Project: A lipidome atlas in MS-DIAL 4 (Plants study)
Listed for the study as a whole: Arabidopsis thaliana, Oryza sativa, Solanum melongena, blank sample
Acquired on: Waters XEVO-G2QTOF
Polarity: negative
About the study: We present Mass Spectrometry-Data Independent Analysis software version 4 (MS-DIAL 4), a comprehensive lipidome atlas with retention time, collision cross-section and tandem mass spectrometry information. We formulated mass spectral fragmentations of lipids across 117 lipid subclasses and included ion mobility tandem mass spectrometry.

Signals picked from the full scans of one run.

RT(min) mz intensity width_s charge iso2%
13.51 107.0237 3.5e2 1 - -
13.51 229.8787 3.3e2 2 - -
13.51 217.8607 2.7e2 1 - -
13.51 162.8404 4.5e2 6 - -
13.51 221.8456 4.3e2 3 - -
13.51 322.7160 4.2e2 2 - -
13.51 132.8707 2.7e2 3 - -
13.53 158.9773 2.6e2 4 - -
13.55 231.9300 2.7e2 2 - -
13.55 320.7222 3.9e2 3 - -
13.55 146.9387 3.6e2 2 - -
13.56 299.0007 4.6e2 5 - -
13.56 136.0490 3.1e2 1 - -
13.56 324.7134 2.6e2 3 - -
13.56 148.0496 2.6e2 3 - -
13.56 102.9496 2.5e2 2 - -
13.56 341.0524 5.1e2 5 - -
13.57 146.9648 3.2e2 5 - -
13.57 303.9437 2.5e2 2 - -
13.57 322.7152 4.8e2 7 - -
13.57 145.9247 3.0e2 2 - -
13.58 215.8692 3.0e2 6 - -
13.59 174.9583 5.1e2 3 - -
13.59 125.8747 3.6e2 4 - -
13.59 182.9198 2.7e2 1 - -
13.59 123.0562 4.5e2 2 - -
13.60 320.7162 4.4e2 6 - -
13.60 205.8404 3.1e2 5 - -
13.60 146.9396 2.9e2 2 - -
13.61 256.9532 5.2e2 3 - -
13.61 134.0367 2.4e2 4 - -
13.61 180.9227 3.0e2 3 - -
13.61 239.9055 3.2e2 2 - -
13.62 226.8965 4.0e2 2 - -
13.62 263.8900 2.4e2 6 - -
13.62 341.0528 4.7e2 3 - -
13.62 255.8249 4.1e2 4 - -
13.62 257.8206 3.8e2 3 - -
13.62 261.8932 3.7e2 2 - -
13.62 134.8662 3.6e2 3 - -
13.62 303.9415 2.6e2 3 - -
13.63 187.8614 5.2e2 2 - -
13.63 132.8661 3.6e2 3 - -
13.63 229.8749 3.0e2 7 - -
13.64 189.8579 3.4e2 4 - -
13.65 210.9525 5.7e2 2 - -
13.65 320.7196 4.0e2 3 - -
13.65 142.8785 3.8e2 6 - -
13.65 187.8571 3.8e2 2 - -
13.65 148.0498 2.8e2 4 - -
13.65 121.0391 2.8e2 2 - -
13.65 124.0518 4.3e2 4 - -
13.66 162.8390 5.0e2 6 - -
13.66 205.8375 3.2e2 3 - -
13.66 341.0454 6.0e2 6 - -
13.66 146.9370 4.1e2 1 - -
13.67 255.8227 3.3e2 3 - -
13.67 182.8366 3.2e2 4 - -
13.67 134.8628 2.7e2 2 - -
13.67 187.8602 7.0e2 5 - -
13.67 180.9225 2.8e2 2 - -
13.68 207.8372 2.8e2 4 - -
13.68 189.8543 7.2e2 1 - -
13.68 158.9740 5.2e2 7 - -
13.68 125.8730 2.6e2 3 - -
13.68 145.9298 2.4e2 8 - -
13.69 180.9201 3.0e2 3 - -
13.71 123.0532 3.1e2 2 - -
13.72 215.8666 5.6e2 2 - -
13.72 210.9470 5.0e2 10 - -
13.72 303.9417 3.8e2 2 - -
13.72 174.9545 3.0e2 4 - -
13.72 136.0521 2.7e2 2 - -
13.73 187.8564 4.2e2 2 - -
13.73 106.0406 2.9e2 16 - -
13.74 180.9232 2.8e2 5 - -
13.74 257.8145 3.5e2 3 - -
13.74 341.0545 2.8e2 2 - -
13.74 297.8668 2.6e2 2 - -
13.74 134.0337 4.4e2 2 - -
13.74 146.9381 4.1e2 3 - -
13.74 205.8337 3.2e2 2 - -
13.75 206.9677 7.5e2 1 - -
13.75 182.9192 3.0e2 3 - -
13.75 256.9538 6.2e2 5 - -
13.76 125.8711 4.0e2 3 - -
13.76 322.7164 3.8e2 5 - -
13.77 228.9569 4.3e2 2 - -
13.77 136.0516 4.1e2 1 - -
13.78 206.9717 7.9e2 5 - -
13.78 303.9334 3.0e2 2 - -
13.78 125.0345 2.4e2 2 - -
13.79 257.8196 3.2e2 4 - -
13.79 207.8358 3.2e2 3 - -
13.80 210.9486 6.6e2 4 - -
13.81 124.0524 3.2e2 2 - -
13.81 160.8372 4.2e2 1 - -
13.81 303.9406 3.2e2 2 - -
13.81 231.9280 2.4e2 2 - -
13.82 110.0340 4.3e2 2 - -
